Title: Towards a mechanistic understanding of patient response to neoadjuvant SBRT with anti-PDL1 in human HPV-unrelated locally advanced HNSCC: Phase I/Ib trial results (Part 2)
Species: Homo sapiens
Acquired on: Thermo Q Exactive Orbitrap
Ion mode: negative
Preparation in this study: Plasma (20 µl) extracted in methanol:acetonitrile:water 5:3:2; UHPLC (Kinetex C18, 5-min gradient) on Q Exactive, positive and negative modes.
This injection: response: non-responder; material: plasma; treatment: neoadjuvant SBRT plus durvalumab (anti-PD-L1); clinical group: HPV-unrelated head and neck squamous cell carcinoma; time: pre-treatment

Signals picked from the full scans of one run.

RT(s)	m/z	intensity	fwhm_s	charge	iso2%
41	346.049	1.9e5	1	-	-
41	428.052	1.6e5	1	-	-
41	222.049	1.2e5	2	-	-
41	142.050	1.2e5	2	-	-
41	286.997	4.5e4	3	-	-
41	168.077	1.2e5	2	-	-
41	165.004	1.0e5	2	-	-
41	144.065	8.7e4	1	-	-
41	137.023	1.7e5	1	-	-
41	416.053	1.6e5	2	-	-
41	87.044	1.2e5	3	-	-
41	498.056	7.9e4	2	-	-
41	594.075	7.4e4	1	-	-
41	294.112	7.3e4	1	-	-
41	528.045	7.2e4	1	-	-
41	147.044	7.0e4	2	-	-
41	183.027	5.6e4	2	-	-
41	432.027	4.7e4	2	-	-
42	542.061	6.9e4	2	-	-
42	100.932	9.4e4	2	-	-
42	130.943	8.8e4	4	-	-
42	649.009	8.7e4	4	-	-
42	285.086	6.3e4	2	-	-
42	322.955	6.2e4	6	-	-
42	799.000	4.9e4	1	-	-
42	322.994	4.0e4	2	-	-
42	377.091	3.3e4	4	-	-
42	610.949	3.3e4	3	-	-
42	82.002	3.0e4	4	-	-
42	783.024	2.6e4	3	-	-
42	175.071	2.6e4	7	-	-
43	227.101	1.4e5	6	-	-
43	540.933	9.8e4	4	-	-
43	500.977	7.8e4	5	-	-
43	650.967	7.8e4	5	-	-
43	173.496	7.2e4	10	-	-
43	336.971	6.6e4	6	-	-
43	271.070	5.4e4	2	-	-
43	268.942	4.7e4	5	-	-
43	295.089	4.5e4	5	-	-
43	742.938	3.5e4	3	-	-
43	582.918	3.3e4	3	-	-
43	664.920	3.0e4	3	-	-
43	309.104	2.7e4	3	-	-
43	246.960	2.3e4	8	-	-
43	634.994	1.9e5	3	-	-
43	606.962	1.9e5	4	1	-
43	494.969	1.8e5	4	-	-
43	590.988	1.6e5	4	1	-
43	702.981	1.4e5	4	-	-
43	472.945	1.3e5	4	-	-
43	688.965	1.3e5	4	-	-
43	404.958	1.3e5	4	-	-
43	592.947	1.2e5	4	-	-
43	554.949	1.2e5	4	-	-
43	672.992	1.2e5	5	-	-
43	568.964	1.2e5	5	-	-
43	418.974	1.1e5	3	-	-
43	486.961	1.1e5	4	-	-
43	576.973	1.1e5	4	-	-
43	687.007	1.1e5	3	-	-
43	636.952	1.0e5	5	-	-
43	716.997	1.0e5	4	-	-
43	674.950	9.5e4	4	-	-
43	622.936	9.2e4	4	-	-
43	658.977	8.7e4	3	-	-
43	704.939	7.9e4	4	-	-
43	770.969	7.3e4	2	-	-
43	608.921	6.6e4	4	-	-
43	345.983	6.6e4	4	-	-
43	718.955	6.4e4	5	-	-
43	582.980	6.0e4	4	-	-
43	784.984	5.4e4	5	-	-
43	756.954	5.1e4	4	-	-
43	732.971	5.0e4	4	-	-
43	690.924	4.9e4	3	-	-
43	754.994	4.7e4	3	-	-
43	786.941	4.3e4	3	-	-
43	852.970	3.9e4	3	-	-
43	500.915	3.8e4	1	-	-
43	740.979	3.6e4	2	-	-
43	484.941	3.6e4	2	-	-
43	838.956	3.5e4	3	-	-
43	800.958	3.5e4	3	-	-
43	772.927	3.3e4	2	-	-
43	293.049	3.3e4	3	-	-
43	566.944	3.3e4	1	-	-
43	866.987	3.0e4	2	-	-
43	868.945	3.0e4	2	-	-
43	294.964	2.9e4	3	-	-
43	418.912	2.9e4	3	-	-
43	357.029	2.5e4	6	-	-
43	284.032	2.5e4	3	-	-
43	570.923	2.5e4	3	-	-
43	652.926	2.5e4	3	-	-
43	348.998	2.4e4	17	-	-
43	418.951	2.3e4	2	-	-
43	638.911	2.3e4	2	-	-
43	706.897	2.1e4	2	-	-
43	769.010	4.8e4	5	-	-
45	346.937	1.8e5	3	-	-
45	510.943	1.8e5	4	-	-
45	428.940	1.7e5	4	-	-
45	390.943	1.2e5	5	-	-
45	496.928	1.1e5	2	-	-
45	480.954	9.8e4	4	-	-
45	458.930	8.4e4	4	-	-
45	578.931	7.9e4	4	-	-
45	376.927	7.3e4	2	-	-
45	320.934	7.3e4	2	-	-
45	660.935	7.2e4	3	-	-
45	238.931	6.9e4	3	-	-
45	526.918	6.8e4	4	-	-
45	562.957	6.5e4	4	-	-
45	85.039	6.3e4	16	-	-
45	308.940	4.9e4	4	-	-
45	646.918	4.6e4	1	-	-
45	170.943	4.4e4	4	-	-
45	482.912	4.3e4	2	-	-
45	123.042	4.3e4	7	-	-
45	676.908	4.3e4	1	-	-
45	363.076	4.2e4	2	-	-
45	444.914	3.9e4	3	-	-
45	150.066	3.8e4	6	-	-
45	384.935	3.8e4	2	-	-
45	336.908	3.6e4	2	-	-
45	362.911	3.3e4	3	-	-
45	254.944	3.3e4	4	-	-
45	268.921	3.3e4	4	-	-
45	132.085	3.1e4	5	-	-
45	284.916	3.0e4	4	-	-
45	349.060	2.8e4	1	-	-
45	512.939	2.2e4	2	-	-
45	316.948	1.5e5	3	-	-
45	199.069	1.5e5	7	-	-
45	398.951	1.2e5	2	-	-
45	210.962	9.5e4	5	-	-
45	264.934	8.4e4	3	-	-
45	414.925	7.0e4	2	-	-
45	332.922	6.1e4	3	-	-
45	512.902	4.5e4	2	-	-
45	466.938	4.4e4	2	-	-
45	196.946	4.3e4	5	-	-
45	564.915	4.0e4	3	-	-
45	548.941	4.0e4	2	-	-
45	594.905	3.6e4	3	-	-
45	427.018	3.6e4	2	-	-
45	281.073	3.6e4	5	-	-
45	630.922	3.4e4	2	-	-
45	494.949	3.3e4	2	-	-
45	241.091	3.2e4	6	-	-
45	444.951	3.1e4	3	-	-
45	255.087	3.0e4	2	-	-
45	306.919	2.9e4	3	-	-
45	698.911	2.6e4	2	-	-
45	576.952	2.5e4	2	-	-
45	495.006	2.2e4	2	-	-
45	322.931	2.0e4	3	-	-
46	560.977	2.2e4	2	-	-
46	263.012	1.6e5	3	-	-
46	413.003	7.2e4	3	-	-
46	428.976	5.7e4	3	-	-
46	480.933	5.5e4	3	-	-
46	534.904	4.6e4	3	-	-
46	532.946	4.1e4	2	-	-
46	548.920	4.0e4	2	-	-
46	480.990	4.0e4	2	-	-
46	496.964	3.4e4	2	-	-
46	546.962	3.2e4	2	-	-
46	362.948	2.9e4	2	-	-
46	410.988	2.6e4	2	-	-
46	229.059	2.3e4	3	-	-
46	332.958	1.1e5	4	-	-
46	346.974	1.0e5	3	-	-
46	398.987	8.4e4	3	-	-
46	396.972	7.3e4	3	-	-
46	414.961	7.2e4	3	-	-
46	384.972	7.1e4	3	-	-
46	264.971	6.7e4	4	-	-
46	400.946	6.2e4	3	-	-
46	360.990	5.8e4	3	-	-
46	114.988	5.8e4	6	-	-
46	450.943	5.6e4	2	-	-
46	370.956	5.4e4	3	-	-
46	466.917	5.3e4	3	-	-
46	464.959	5.0e4	2	-	-
46	278.986	4.8e4	3	-	-
46	518.931	3.9e4	2	-	-
46	482.949	3.3e4	2	-	-
46	466.975	3.3e4	2	-	-
46	562.935	3.2e4	2	-	-
46	452.959	3.2e4	2	-	-
46	564.894	2.4e4	2	-	-
46	482.891	2.3e4	2	-	-
46	550.878	2.2e4	2	-	-
46	468.932	2.1e4	2	-	-
46	602.892	1.9e4	2	-	-
47	246.981	1.3e5	3	-	-
47	314.969	1.3e5	2	-	-
47	187.097	1.3e5	2	-	-
47	382.956	9.5e4	3	-	-
47	318.942	9.1e4	3	-	-
47	398.930	7.5e4	3	-	-
47	328.984	5.6e4	2	-	-
47	196.983	4.4e4	4	-	-
47	386.930	4.1e4	3	-	-
47	412.946	4.1e4	2	-	-
47	348.932	3.3e4	3	-	-
47	520.889	3.1e4	2	-	-
47	356.940	2.9e4	2	-	-
47	292.940	2.8e4	2	-	-
47	416.920	2.7e4	2	-	-
47	468.876	2.6e4	2	-	-
47	210.936	2.5e4	2	-	-
47	422.949	2.5e4	2	-	-
47	334.917	2.4e4	2	-	-
47	220.965	1.9e5	2	-	-
47	248.939	1.8e5	4	-	-
47	274.916	1.7e5	3	-	-
47	302.911	1.7e5	3	-	-
47	128.979	1.6e5	3	-	-
47	316.927	1.6e5	3	-	-
47	288.953	1.5e5	2	-	-
47	368.940	1.3e5	2	-	-
47	272.958	1.3e5	3	-	-
47	354.925	1.2e5	2	-	-
47	326.930	1.2e5	2	-	-
47	208.920	1.1e5	4	-	-
47	384.915	9.7e4	2	-	-
47	142.995	9.1e4	3	-	-
47	342.904	9.0e4	3	-	-
47	340.945	8.9e4	3	-	-
47	330.943	8.8e4	2	-	-
47	370.899	8.5e4	2	-	-
47	356.920	7.7e4	3	-	-
47	250.955	7.6e4	3	-	-
47	114.979	7.5e4	6	-	-
47	262.955	7.4e4	3	-	-
47	236.939	7.2e4	3	-	-
47	182.967	6.4e4	5	-	-
47	276.908	6.2e4	3	-	-
47	452.902	6.0e4	3	-	-
47	408.933	5.7e4	2	-	-
47	304.927	5.6e4	2	-	-
47	318.885	5.5e4	3	-	-
47	424.907	5.4e4	2	-	-
47	254.926	5.4e4	4	-	-
47	436.928	5.2e4	3	-	-
47	438.886	5.2e4	2	-	-
47	408.875	4.9e4	2	-	-
47	118.929	4.9e4	3	-	-
47	422.912	4.8e4	3	-	-
47	410.891	4.7e4	2	-	-
47	392.902	4.6e4	2	-	-
47	292.882	4.6e4	2	-	-
47	332.901	4.3e4	2	-	-
47	354.961	4.2e4	2	-	-
47	394.917	4.2e4	2	-	-
47	492.894	4.1e4	2	-	-
47	338.930	4.0e4	3	-	-
47	400.888	3.8e4	2	-	-
47	290.924	3.6e4	3	-	-
47	286.974	3.5e4	4	-	-
47	438.922	3.5e4	2	-	-
47	130.956	3.4e4	3	-	-
47	344.958	3.3e4	2	-	-
47	370.935	3.2e4	2	-	-
47	406.917	3.2e4	2	-	-
47	414.904	3.2e4	2	-	-
47	264.914	3.1e4	3	-	-
47	372.914	3.1e4	2	-	-
47	316.901	3.1e4	2	-	-
47	386.873	3.0e4	2	-	-
47	358.878	3.0e4	2	-	-
47	476.920	2.9e4	2	-	-
47	358.911	2.9e4	2	-	-
47	270.901	2.8e4	3	-	-
47	372.894	2.7e4	2	-	-
47	158.969	2.7e4	4	-	-
47	344.895	2.6e4	2	-	-
47	176.983	2.5e4	6	-	-
47	253.078	2.4e4	3	-	-
47	306.898	2.2e4	3	-	-
47	346.917	2.1e4	2	-	-
47	146.982	1.9e4	4	-	-
48	324.914	8.5e4	3	-	-
48	288.932	7.6e4	4	-	-
48	340.888	7.4e4	3	-	-
48	191.107	6.7e4	2	-	-
48	248.913	6.0e4	3	-	-
48	250.898	5.5e4	4	-	-
48	144.953	5.0e4	4	-	-
48	224.895	4.8e4	4	-	-
48	142.948	3.9e4	5	-	-
48	210.918	2.6e4	4	-	-
48	230.947	6.8e4	4	-	-
48	168.951	5.6e4	6	-	-
48	354.904	3.1e4	3	-	-
48	226.892	1.8e4	3	-	-
48	120.947	1.7e4	4	-	-
48	204.970	1.7e5	5	-	-
48	272.901	1.5e5	4	-	-
48	256.927	1.2e5	4	-	-
48	220.944	9.0e4	5	-	-
48	144.974	8.2e4	4	-	-
48	312.893	7.5e4	3	-	-
48	296.919	7.1e4	4	-	-
48	270.942	5.7e4	4	-	-
48	288.875	5.1e4	4	-	-
48	220.918	5.1e4	5	-	-
48	160.948	4.4e4	3	-	-
48	326.909	4.0e4	3	-	-
48	264.888	3.7e4	3	-	-
48	222.902	3.7e4	5	-	-
48	176.975	3.6e4	3	-	-
48	356.862	3.5e4	2	-	-
48	328.867	3.3e4	3	-	-
48	378.865	3.2e4	3	-	-
48	186.938	3.2e4	6	-	-
48	192.949	3.1e4	3	-	-
48	362.891	3.0e4	3	-	-
48	244.963	2.6e4	4	-	-
48	264.869	2.4e4	4	-	-
48	352.862	2.3e4	3	-	-
48	226.931	2.2e4	3	-	-
48	236.892	2.1e4	3	-	-
48	330.859	2.1e4	3	-	-
48	318.838	2.0e4	4	-	-
48	222.915	1.9e4	4	-	-
48	314.885	1.9e4	2	-	-
48	418.857	1.8e4	2	-	-
48	394.838	1.8e4	2	-	-
48	394.896	1.7e4	2	-	-
48	328.900	1.6e4	3	-	-
48	214.866	1.3e4	8	-	-
48	195.085	1.1e4	7	-	-
48	250.918	1.0e4	2	-	-
48	198.961	1.0e4	5	-	-
49	310.878	1.1e5	4	-	-
49	286.916	5.9e4	5	-	-
49	334.896	5.7e4	3	-	-
49	268.924	5.5e4	4	-	-
49	416.842	5.1e4	3	-	-
49	302.864	4.8e4	5	-	-
49	286.890	4.6e4	4	-	-
49	182.988	3.7e4	8	-	-
49	168.972	3.2e4	6	-	-
49	400.867	3.0e4	4	-	-
49	368.835	2.8e4	4	-	-
49	262.929	2.6e4	4	-	-
49	278.846	2.6e4	5	-	-
49	284.898	2.3e4	3	-	-
49	392.881	1.9e4	3	-	-
49	302.890	1.9e4	4	-	-
49	238.884	1.9e4	4	-	-
49	376.907	1.7e4	3	-	-
49	384.810	1.6e4	3	-	-
49	342.883	1.6e4	3	-	-
49	90.934	1.6e4	2	-	-
49	208.926	1.4e4	3	-	-
49	176.043	1.3e4	7	-	-
49	240.882	1.3e4	4	-	-
49	254.858	1.3e4	6	-	-
49	262.872	6.6e4	5	-	-
49	294.904	6.5e4	4	-	-
49	260.880	6.3e4	5	-	-
49	350.870	6.2e4	4	-	-
49	326.851	5.0e4	4	-	-
49	310.935	3.5e4	4	-	-
49	366.844	3.4e4	4	-	-
49	432.816	2.9e4	3	-	-
49	240.889	2.6e4	6	-	-
49	156.964	2.5e4	5	-	-
49	124.982	1.8e4	4	-	-
49	132.922	1.7e4	3	-	-
49	167.043	1.5e4	6	-	-
49	522.805	1.5e4	2	-	-
49	246.904	1.4e4	4	-	-
49	408.855	1.4e4	3	-	-
49	342.825	1.2e4	2	-	-
49	222.884	1.1e4	8	-	-
49	346.854	1.1e4	3	-	-
49	242.905	1.1e4	4	-	-
49	216.863	1.1e4	4	-	-
49	370.833	1.0e4	2	-	-
50	178.933	1.7e5	6	-	-
50	180.925	1.5e5	5	-	-
50	122.966	1.4e5	4	-	-
50	100.963	1.0e5	10	-	-
50	116.958	8.9e4	9	-	-
50	220.887	8.9e4	7	-	-
50	92.927	8.8e4	6	-	-
50	150.961	8.4e4	4	-	-
50	196.899	8.4e4	6	-	-
50	74.960	8.4e4	10	-	-
50	166.956	7.9e4	4	-	-
50	118.950	7.7e4	5	-	-
50	164.977	7.4e4	3	-	-
50	166.935	7.1e4	5	-	-
50	182.930	5.9e4	7	-	-
